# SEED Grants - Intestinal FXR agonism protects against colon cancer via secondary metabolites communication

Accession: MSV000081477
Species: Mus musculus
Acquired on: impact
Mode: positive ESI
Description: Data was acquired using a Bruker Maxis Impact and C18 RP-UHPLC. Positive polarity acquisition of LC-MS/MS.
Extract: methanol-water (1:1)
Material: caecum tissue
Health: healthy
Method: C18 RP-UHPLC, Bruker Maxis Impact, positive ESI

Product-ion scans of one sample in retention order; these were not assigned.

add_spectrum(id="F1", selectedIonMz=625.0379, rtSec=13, mz_array=np.array([393.9714, 475.9963, 477.9885, 540.0063, 541.0095, 558.0150, 622.0292, 623.0314]), intensity_array=np.array([6, 5, 7, 18, 4, 6, 100, 37]))

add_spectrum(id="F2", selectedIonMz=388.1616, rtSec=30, mz_array=np.array([120.0808, 153.0408, 166.0874, 223.0825, 224.0853]), intensity_array=np.array([21, 63, 5, 100, 10]))

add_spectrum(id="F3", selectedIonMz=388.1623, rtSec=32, mz_array=np.array([120.0811, 137.0444, 153.0406, 166.0857, 220.1190, 221.1242, 223.0821, 224.0877]), intensity_array=np.array([15, 4, 38, 5, 10, 5, 100, 10]))

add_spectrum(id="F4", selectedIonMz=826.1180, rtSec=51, mz_array=np.array([188.0706, 205.0982, 622.0289, 623.0303]), intensity_array=np.array([29, 8, 100, 12]))

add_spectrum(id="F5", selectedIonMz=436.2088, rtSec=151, mz_array=np.array([112.1117, 114.1201, 122.1029, 136.0684, 145.0735, 162.0915, 163.0892, 195.0728, 204.1353, 206.1273, 213.1166, 255.1268, 271.1068, 275.1731, 301.0691, 323.1251, 393.1406, 433.3010]), intensity_array=np.array([16, 5, 6, 7, 6, 100, 18, 7, 18, 5, 5, 5, 7, 25, 8, 21, 6, 6]))

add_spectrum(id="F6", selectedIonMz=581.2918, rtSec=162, mz_array=np.array([102.1220, 116.0691, 118.0680, 130.0879, 184.1674, 204.1026, 232.1003, 261.1219, 288.0367, 315.0800, 364.1893, 454.0114, 465.2276, 501.3344, 502.3416, 503.3381, 524.1749, 581.2898]), intensity_array=np.array([5, 5, 11, 6, 7, 5, 5, 5, 5, 5, 5, 5, 6, 100, 37, 13, 5, 32]))

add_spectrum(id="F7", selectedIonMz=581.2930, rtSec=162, mz_array=np.array([102.0934, 103.0954, 118.0668, 144.0813, 184.1717, 302.2000, 501.3353, 502.3372, 503.3438, 581.2925]), intensity_array=np.array([13, 7, 5, 5, 6, 6, 100, 25, 15, 29]))

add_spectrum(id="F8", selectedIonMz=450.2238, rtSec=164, mz_array=np.array([112.1121, 118.0624, 133.0625, 134.0600, 136.0789, 162.0916, 163.0962, 169.0795, 173.1092, 174.0755, 177.0583, 257.1457, 275.1729, 298.0628, 301.0229, 337.1370, 430.1847, 440.5172]), intensity_array=np.array([11, 4, 6, 5, 7, 100, 6, 4, 7, 5, 5, 4, 23, 5, 4, 10, 4, 5]))

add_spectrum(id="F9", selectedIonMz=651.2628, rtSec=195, mz_array=np.array([102.0588, 210.1298, 228.1212, 258.1130, 261.1210, 302.1190, 303.1365, 304.1388, 321.1431, 322.1488, 323.1409, 386.2763, 402.1807, 444.2495, 571.8206, 589.2621, 605.2227, 622.0266]), intensity_array=np.array([5, 5, 5, 10, 17, 6, 66, 6, 100, 15, 5, 5, 5, 5, 6, 5, 5, 6]))

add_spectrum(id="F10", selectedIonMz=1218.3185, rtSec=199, mz_array=np.array([390.0424, 391.0458, 408.0525, 534.0870, 535.0878, 552.0962, 553.1023, 696.1408, 714.1487, 715.1526, 716.1541, 876.2029, 877.1996, 878.2022, 1038.2548, 1039.2520, 1200.3075, 1218.3142]), intensity_array=np.array([22, 7, 9, 17, 8, 21, 5, 4, 100, 39, 10, 53, 21, 7, 19, 7, 7, 59]))

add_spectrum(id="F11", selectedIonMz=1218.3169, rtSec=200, mz_array=np.array([390.0434, 391.0439, 408.0537, 534.0851, 535.0886, 552.0960, 696.1426, 714.1499, 715.1490, 716.1472, 876.2002, 877.2051, 878.2117, 1038.2587, 1039.2468, 1200.3125, 1218.3221]), intensity_array=np.array([22, 9, 14, 21, 13, 25, 4, 100, 30, 13, 46, 24, 10, 14, 8, 4, 41]))

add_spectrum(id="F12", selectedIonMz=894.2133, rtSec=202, mz_array=np.array([167.0796, 348.0908, 374.0656, 390.0429, 408.0535, 409.0558, 410.0565, 411.0610, 534.0948, 552.0974, 553.0952, 554.0998, 570.1124, 714.1512, 715.1440, 716.1498, 732.1553, 894.2096]), intensity_array=np.array([5, 22, 7, 61, 100, 24, 10, 6, 6, 27, 9, 5, 5, 32, 11, 9, 8, 44]))

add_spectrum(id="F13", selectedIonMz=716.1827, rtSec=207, mz_array=np.array([216.1246, 298.2031, 348.0925, 374.0667, 392.0754, 393.0809, 394.0774, 408.0450, 536.1195, 537.1237, 656.1548, 657.1615, 680.1567, 698.1656, 699.1702, 713.4290, 714.4209, 716.1829]), intensity_array=np.array([15, 10, 16, 20, 54, 11, 7, 7, 100, 24, 10, 5, 6, 15, 8, 13, 6, 83]))

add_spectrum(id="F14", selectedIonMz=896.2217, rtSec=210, mz_array=np.array([339.1259, 348.0804, 374.0651, 390.0378, 392.0527, 408.0536, 409.0562, 534.0867, 552.0934, 553.0881, 570.1088, 714.1472, 715.0930, 715.1471, 716.1924, 833.8621, 894.2101, 896.2227]), intensity_array=np.array([10, 12, 10, 60, 12, 100, 9, 23, 51, 9, 10, 86, 10, 34, 18, 10, 25, 18]))

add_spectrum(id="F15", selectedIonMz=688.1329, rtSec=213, mz_array=np.array([104.0577, 199.0375, 213.1273, 251.1273, 298.1577, 348.0863, 349.0870, 373.1374, 374.0674, 390.0388, 408.0536, 409.0552, 468.7088, 561.2895, 589.5768, 617.2568, 622.0260, 688.1335]), intensity_array=np.array([6, 7, 6, 7, 8, 40, 11, 6, 29, 24, 100, 26, 6, 7, 7, 7, 7, 28]))

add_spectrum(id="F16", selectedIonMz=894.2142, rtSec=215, mz_array=np.array([348.0885, 374.0656, 390.0451, 391.0424, 408.0537, 409.0607, 410.0555, 552.0940, 553.0992, 554.1001, 696.1376, 697.1424, 714.1462, 715.1473, 716.1548, 876.1934, 894.2110]), intensity_array=np.array([13, 22, 26, 6, 100, 22, 5, 68, 16, 5, 12, 5, 63, 18, 8, 9, 50]))

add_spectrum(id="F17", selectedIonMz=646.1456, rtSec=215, mz_array=np.array([348.0865, 349.0863, 374.0667, 375.0686, 390.0425, 391.0439, 408.0529, 409.0572, 410.0568, 644.1423]), intensity_array=np.array([85, 16, 36, 11, 18, 4, 100, 20, 9, 16]))

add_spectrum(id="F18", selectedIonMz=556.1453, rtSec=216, mz_array=np.array([348.0858, 349.0887, 350.0932, 374.0656, 375.0693, 392.0759, 393.0815, 494.1057, 536.1205, 554.1282, 556.1440]), intensity_array=np.array([56, 12, 4, 90, 20, 76, 19, 5, 6, 24, 100]))

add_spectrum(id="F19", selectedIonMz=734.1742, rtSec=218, mz_array=np.array([348.0861, 349.0907, 374.0660, 375.0691, 390.0421, 391.0481, 392.0441, 408.0537, 409.0566, 410.0562, 534.0858, 552.0956, 553.0988, 714.1472, 715.1488, 732.1589, 734.1705]), intensity_array=np.array([34, 7, 35, 9, 81, 21, 6, 100, 24, 7, 9, 29, 10, 8, 5, 21, 30]))

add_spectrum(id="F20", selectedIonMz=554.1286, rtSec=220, mz_array=np.array([141.0675, 173.1257, 348.0861, 349.0887, 374.0669, 375.0681, 388.0780, 392.0780, 393.0817, 394.0857, 434.0852, 464.0997, 494.1098, 495.1075, 518.1099, 536.1236, 537.1188, 554.1290]), intensity_array=np.array([4, 4, 17, 8, 59, 15, 5, 27, 7, 4, 7, 7, 15, 4, 4, 22, 12, 100]))

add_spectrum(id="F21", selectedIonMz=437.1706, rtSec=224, mz_array=np.array([306.0545, 349.0734, 366.1006, 378.0956, 379.0972, 420.1451, 421.1413, 437.1671]), intensity_array=np.array([5, 7, 7, 100, 16, 32, 8, 8]))

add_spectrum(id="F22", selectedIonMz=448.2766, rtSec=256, mz_array=np.array([105.0337, 114.0870, 133.0825, 151.1095, 156.0510, 183.1153, 184.1093, 197.1390, 226.1158, 242.0837, 257.0663, 278.1571, 286.0705, 287.1965, 323.1914, 367.2498, 445.3607, 448.2785]), intensity_array=np.array([22, 23, 30, 26, 24, 26, 21, 20, 21, 26, 21, 24, 22, 31, 27, 21, 31, 100]))

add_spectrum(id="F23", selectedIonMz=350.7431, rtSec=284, mz_array=np.array([258.0653, 259.0738, 275.0734, 287.0675, 302.0818, 304.0921, 307.0717, 321.0719, 329.0721, 330.0767, 338.0773, 348.0855, 349.0937]), intensity_array=np.array([4, 4, 8, 8, 13, 8, 4, 5, 5, 9, 9, 100, 20]))

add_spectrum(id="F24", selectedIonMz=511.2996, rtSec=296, mz_array=np.array([84.0813, 123.1250, 140.0649, 147.1148, 155.0965, 170.0973, 176.1069, 189.1294, 201.1534, 209.1431, 286.1224, 287.1228, 301.0022, 403.2228, 415.0958, 459.3218, 494.3372, 511.3027]), intensity_array=np.array([9, 7, 7, 8, 6, 6, 6, 5, 5, 5, 7, 6, 5, 7, 6, 7, 5, 100]))

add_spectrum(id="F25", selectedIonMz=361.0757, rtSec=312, mz_array=np.array([302.0805, 304.0954, 330.0738, 348.0859, 349.0898, 361.0746]), intensity_array=np.array([6, 6, 5, 100, 18, 4]))

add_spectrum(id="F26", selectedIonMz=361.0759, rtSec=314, mz_array=np.array([120.0464, 169.0977, 173.1318, 185.0978, 187.1488, 216.0934, 240.1895, 242.1112, 243.1317, 246.0924, 304.0882, 313.9465, 328.0520, 330.0744, 331.0766, 348.0867, 349.0887, 361.0808]), intensity_array=np.array([5, 6, 8, 5, 5, 7, 5, 4, 7, 5, 7, 7, 5, 13, 9, 100, 18, 9]))

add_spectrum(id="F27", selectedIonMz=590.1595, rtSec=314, mz_array=np.array([358.0682, 390.0456, 472.1357, 529.1540, 531.1467, 532.1513, 533.1597, 588.1628, 590.1608]), intensity_array=np.array([6, 4, 4, 4, 47, 16, 2, 7, 100]))

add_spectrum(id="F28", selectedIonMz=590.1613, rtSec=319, mz_array=np.array([180.1006, 390.1965, 472.1324, 493.2770, 511.2767, 524.2363, 529.1485, 529.2740, 530.1659, 531.0811, 531.1458, 532.1475, 533.1497, 579.2954, 588.1578, 590.1602]), intensity_array=np.array([2, 2, 2, 2, 5, 2, 4, 4, 2, 2, 44, 15, 2, 2, 5, 100]))

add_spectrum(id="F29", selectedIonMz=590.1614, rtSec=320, mz_array=np.array([107.0873, 156.0406, 180.0977, 283.0503, 339.4207, 373.2066, 419.7208, 421.2405, 472.1300, 498.2975, 511.2673, 529.1443, 529.2814, 531.1492, 532.1522, 533.1602, 588.1681, 590.1620]), intensity_array=np.array([2, 3, 2, 2, 2, 2, 2, 2, 5, 2, 4, 2, 2, 49, 12, 8, 3, 100]))

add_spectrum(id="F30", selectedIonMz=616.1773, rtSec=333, mz_array=np.array([353.1987, 498.1459, 555.1689, 557.1619, 558.1652, 559.1668, 614.1823, 616.1752]), intensity_array=np.array([2, 2, 4, 38, 17, 2, 7, 100]))

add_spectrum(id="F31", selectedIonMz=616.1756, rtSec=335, mz_array=np.array([498.1484, 555.1705, 557.1632, 558.1637, 559.1730, 614.1817, 616.1749]), intensity_array=np.array([2, 4, 42, 14, 3, 5, 100]))

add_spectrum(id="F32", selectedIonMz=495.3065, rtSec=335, mz_array=np.array([148.0720, 173.0685, 191.1767, 192.1445, 256.0471, 259.2188, 278.8929, 280.9566, 330.1446, 335.1718, 338.8916, 344.1752, 377.0910, 378.0963, 413.2450, 431.2460, 435.1687, 495.3077]), intensity_array=np.array([4, 5, 4, 4, 5, 4, 4, 5, 5, 5, 4, 4, 6, 4, 4, 9, 4, 100]))

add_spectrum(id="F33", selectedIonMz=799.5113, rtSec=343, mz_array=np.array([129.1010, 136.0728, 153.1049, 187.0692, 227.1825, 229.1279, 267.1102, 313.2150, 342.2959, 409.1762, 411.2505, 412.2495, 413.2724, 437.1903, 438.1929, 440.2064, 576.2441, 588.7713]), intensity_array=np.array([14, 7, 6, 6, 7, 8, 7, 6, 6, 9, 43, 17, 6, 100, 14, 7, 6, 8]))

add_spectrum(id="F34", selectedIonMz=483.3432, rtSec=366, mz_array=np.array([84.0797, 119.0997, 133.1005, 147.0541, 147.1160, 159.0366, 172.1176, 184.0732, 191.1031, 199.1780, 213.1577, 215.1150, 302.2380, 325.0977, 355.2932, 359.1865, 481.3280, 483.3431]), intensity_array=np.array([4, 4, 5, 4, 7, 4, 4, 6, 4, 4, 7, 4, 4, 4, 4, 5, 28, 100]))

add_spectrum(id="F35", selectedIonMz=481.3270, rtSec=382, mz_array=np.array([479.3130, 481.3262]), intensity_array=np.array([100, 18]))

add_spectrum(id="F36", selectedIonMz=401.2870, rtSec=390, mz_array=np.array([118.0858, 133.9795, 183.1217, 215.1814, 239.2403, 296.2942, 297.2995, 373.9585, 395.9717, 401.2857]), intensity_array=np.array([6, 5, 5, 5, 5, 100, 16, 5, 6, 76]))

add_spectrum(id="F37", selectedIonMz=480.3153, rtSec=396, mz_array=np.array([133.0993, 147.1121, 149.0946, 160.9994, 165.0979, 167.0208, 171.1112, 231.1348, 264.2679, 282.2754, 294.0981, 308.2941, 309.3013, 339.2864, 355.2109, 398.2213, 463.3753, 480.3138]), intensity_array=np.array([10, 11, 19, 15, 12, 12, 13, 13, 20, 10, 10, 12, 11, 23, 10, 9, 10, 100]))

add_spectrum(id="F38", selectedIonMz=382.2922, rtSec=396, mz_array=np.array([91.0566, 95.0858, 102.9478, 109.1043, 119.0853, 134.0962, 147.1142, 159.0063, 173.0849, 175.1084, 179.0237, 194.1889, 205.0390, 245.9339, 257.1111, 337.1998, 367.1915, 382.2948]), intensity_array=np.array([10, 6, 6, 6, 7, 5, 8, 6, 7, 6, 8, 6, 7, 7, 5, 13, 8, 100]))

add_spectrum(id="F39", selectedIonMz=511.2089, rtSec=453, mz_array=np.array([84.0809, 175.9822, 176.1151, 185.1530, 193.0291, 211.0296, 225.8804, 229.0314, 341.1743, 352.2403, 353.0929, 373.8544, 374.7682, 391.1563, 392.1539, 449.1042, 451.3347, 511.2102]), intensity_array=np.array([6, 5, 7, 6, 5, 5, 5, 6, 5, 8, 6, 6, 5, 20, 9, 5, 6, 100]))

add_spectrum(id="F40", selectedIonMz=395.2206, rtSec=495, mz_array=np.array([134.9955, 145.0163, 148.9612, 153.0195, 158.9938, 167.0368, 170.9952, 173.0100, 174.9887, 177.0040, 181.0512, 185.0098, 187.0256, 189.0052, 190.9996, 191.0215, 199.0260, 203.0214]), intensity_array=np.array([16, 25, 31, 19, 20, 21, 35, 40, 100, 50, 21, 38, 19, 69, 34, 28, 28, 27]))

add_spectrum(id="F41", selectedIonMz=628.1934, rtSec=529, mz_array=np.array([167.0542, 223.0625, 225.0426, 266.9993, 268.9765, 281.0507, 285.0065, 286.0119, 299.0613, 300.0606, 303.0170, 341.0184, 355.0674, 356.0681, 357.0700, 359.0282, 371.1006, 373.0851]), intensity_array=np.array([14, 53, 49, 27, 11, 23, 40, 17, 77, 22, 13, 11, 100, 35, 24, 27, 13, 16]))

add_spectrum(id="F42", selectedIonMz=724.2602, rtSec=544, mz_array=np.array([627.1743, 667.2023, 683.2330, 684.2353, 685.2327, 686.2239]), intensity_array=np.array([5, 8, 100, 40, 50, 10]))

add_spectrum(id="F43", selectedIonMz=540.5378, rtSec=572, mz_array=np.array([107.0865, 123.0039, 136.0853, 142.0288, 184.8909, 268.2714, 282.2769, 283.2776, 284.2910, 300.2917, 365.1552, 371.1576, 372.2281, 382.9174, 499.2794, 520.5289, 538.5318, 540.5439]), intensity_array=np.array([5, 6, 5, 8, 5, 5, 38, 10, 20, 18, 5, 6, 5, 5, 8, 6, 100, 9]))

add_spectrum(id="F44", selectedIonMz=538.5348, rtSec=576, mz_array=np.array([135.0393, 140.0717, 172.0775, 184.8913, 234.1021, 253.0405, 264.2668, 273.0285, 282.2783, 284.2933, 299.3085, 300.2876, 314.9800, 425.0650, 465.2762, 503.9563, 504.6652, 538.5320]), intensity_array=np.array([5, 6, 5, 5, 6, 9, 5, 5, 24, 12, 5, 14, 6, 6, 5, 6, 5, 100]))

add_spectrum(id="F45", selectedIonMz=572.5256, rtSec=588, mz_array=np.array([107.0862, 252.2665, 253.2730, 254.2855, 264.2667, 265.2545, 266.2686, 270.2750, 272.2616, 282.2784, 283.2826, 300.2919, 318.2953, 518.5008, 536.5029, 537.5087, 554.5172, 555.5167]), intensity_array=np.array([6, 15, 8, 10, 48, 31, 5, 13, 10, 100, 22, 44, 7, 7, 28, 8, 35, 32]))

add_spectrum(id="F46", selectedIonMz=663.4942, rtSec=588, mz_array=np.array([220.8935, 242.9808, 284.8118, 334.2290, 421.2668, 422.2700, 423.2757, 558.4550, 576.4660, 577.4676, 594.5072, 595.5240, 596.5182, 602.4805, 622.0455, 645.4787, 646.4870, 663.4916]), intensity_array=np.array([1, 1, 2, 4, 13, 4, 2, 4, 16, 4, 7, 2, 2, 1, 2, 3, 3, 100]))

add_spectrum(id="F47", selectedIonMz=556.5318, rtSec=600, mz_array=np.array([149.1307, 184.1334, 240.2649, 252.2662, 254.2484, 254.2787, 266.2823, 269.2640, 270.2789, 271.2782, 284.2922, 285.2938, 288.2855, 302.3057, 520.5049, 521.5059, 538.5143, 539.5195]), intensity_array=np.array([9, 10, 11, 47, 29, 10, 36, 11, 30, 13, 36, 11, 28, 15, 20, 15, 100, 33]))

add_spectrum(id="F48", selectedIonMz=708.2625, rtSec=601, mz_array=np.array([333.0747, 651.2097, 667.2360, 668.2426, 669.2361, 670.2396, 671.2125, 685.2448]), intensity_array=np.array([7, 13, 100, 38, 44, 9, 5, 7]))

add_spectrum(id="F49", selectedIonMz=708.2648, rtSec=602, mz_array=np.array([333.0707, 433.1187, 651.2068, 653.2065, 667.2378, 668.2443, 669.2339, 670.2391, 671.2156, 685.2430]), intensity_array=np.array([6, 8, 13, 8, 100, 28, 50, 16, 12, 7]))

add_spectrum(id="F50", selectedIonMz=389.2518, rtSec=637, mz_array=np.array([138.9077, 161.0174, 168.8945, 182.9011, 199.9690, 217.0975, 217.9180, 246.0383, 261.0711, 262.1537, 263.0524, 335.2674, 387.2358, 387.2661, 389.2497]), intensity_array=np.array([8, 8, 6, 6, 6, 6, 6, 7, 5, 5, 6, 6, 13, 17, 100]))

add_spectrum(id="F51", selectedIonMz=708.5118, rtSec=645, mz_array=np.array([176.0633, 439.2108, 440.2019, 495.2655, 496.2697, 551.3281, 552.3293, 553.3411, 607.3905, 608.3979, 609.3998, 663.4561, 664.4586, 665.4648, 706.1586, 706.4761, 706.8134]), intensity_array=np.array([4, 19, 7, 87, 21, 100, 20, 8, 97, 34, 8, 65, 22, 7, 9, 8, 11]))

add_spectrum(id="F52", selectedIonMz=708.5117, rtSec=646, mz_array=np.array([439.2005, 440.2123, 495.2660, 496.2705, 497.2733, 551.3280, 552.3342, 553.3380, 607.3910, 608.3884, 609.4000, 663.4557, 664.4585, 665.4581, 706.1430]), intensity_array=np.array([21, 7, 71, 22, 7, 100, 25, 6, 78, 25, 7, 46, 15, 7, 4]))

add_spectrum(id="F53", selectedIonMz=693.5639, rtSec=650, mz_array=np.array([188.9993, 204.0627, 220.0688, 263.0466, 265.1697, 277.1428, 286.9869, 289.0165, 336.8054, 353.2625, 354.2628, 358.1366, 434.2405, 603.5424, 693.5650]), intensity_array=np.array([2, 2, 2, 2, 2, 3, 2, 2, 3, 5, 3, 3, 2, 3, 100]))

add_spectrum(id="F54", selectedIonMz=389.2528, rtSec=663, mz_array=np.array([111.0474, 123.0938, 146.9104, 160.0897, 162.0164, 217.0798, 227.1037, 250.2345, 266.1398, 283.1473, 302.9060, 313.1957, 387.1072, 387.2354, 387.2685, 389.2501]), intensity_array=np.array([5, 7, 5, 6, 5, 13, 6, 5, 7, 5, 6, 5, 6, 32, 12, 100]))

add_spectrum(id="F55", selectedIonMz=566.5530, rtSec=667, mz_array=np.array([252.2665, 264.2678, 265.2739, 282.2784]), intensity_array=np.array([11, 100, 20, 15]))

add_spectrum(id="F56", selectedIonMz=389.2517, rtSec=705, mz_array=np.array([132.9835, 135.0565, 162.0490, 254.2338, 276.1303, 282.1546, 344.1539, 387.1942, 387.2303, 387.2980, 389.2508]), intensity_array=np.array([6, 5, 7, 5, 5, 5, 6, 5, 16, 8, 100]))

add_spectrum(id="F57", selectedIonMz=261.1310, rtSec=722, mz_array=np.array([119.0665, 133.1002, 137.1167, 139.9741, 143.0803, 145.0682, 146.0708, 164.1118, 168.0767, 175.1162, 179.1068, 188.0121, 194.0990, 203.1202, 217.1375, 225.1516, 235.0970, 261.1349]), intensity_array=np.array([7, 6, 6, 6, 7, 7, 7, 7, 6, 15, 11, 6, 7, 6, 7, 6, 7, 100]))

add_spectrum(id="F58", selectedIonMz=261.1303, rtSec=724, mz_array=np.array([93.0685, 116.9647, 134.0947, 147.0941, 148.0710, 148.1007, 151.0955, 160.0546, 161.0949, 163.0984, 164.1080, 176.0944, 183.0939, 189.0941, 201.0767, 201.1273, 204.1408, 261.1307]), intensity_array=np.array([6, 5, 5, 5, 9, 4, 4, 4, 4, 6, 5, 4, 6, 5, 6, 4, 4, 100]))

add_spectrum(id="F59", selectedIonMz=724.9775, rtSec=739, mz_array=np.array([582.0179, 602.0251, 663.9482, 681.9559, 683.9519, 685.9438, 701.9616, 702.9663, 703.9625, 704.9570, 711.9556, 713.9534, 724.9740]), intensity_array=np.array([9, 6, 6, 17, 23, 6, 100, 15, 42, 5, 16, 6, 5]))

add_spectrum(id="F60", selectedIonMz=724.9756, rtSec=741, mz_array=np.array([582.0197, 602.0256, 637.9518, 663.9429, 681.9563, 683.9499, 684.9572, 685.9429, 701.9594, 702.9597, 703.9590, 704.9661, 711.9551, 713.9498]), intensity_array=np.array([9, 4, 6, 5, 11, 22, 4, 8, 100, 15, 45, 7, 16, 5]))

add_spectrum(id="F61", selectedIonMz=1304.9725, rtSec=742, mz_array=np.array([683.9550, 685.9501, 701.9618, 702.9615, 703.9631, 704.9575, 711.9586, 713.9491, 1304.9703]), intensity_array=np.array([17, 8, 100, 13, 38, 4, 10, 6, 19]))

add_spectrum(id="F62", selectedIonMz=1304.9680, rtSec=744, mz_array=np.array([683.9477, 685.9523, 701.9611, 702.9643, 703.9581, 704.9603, 711.9572, 1304.9767]), intensity_array=np.array([12, 7, 100, 19, 40, 7, 10, 19]))
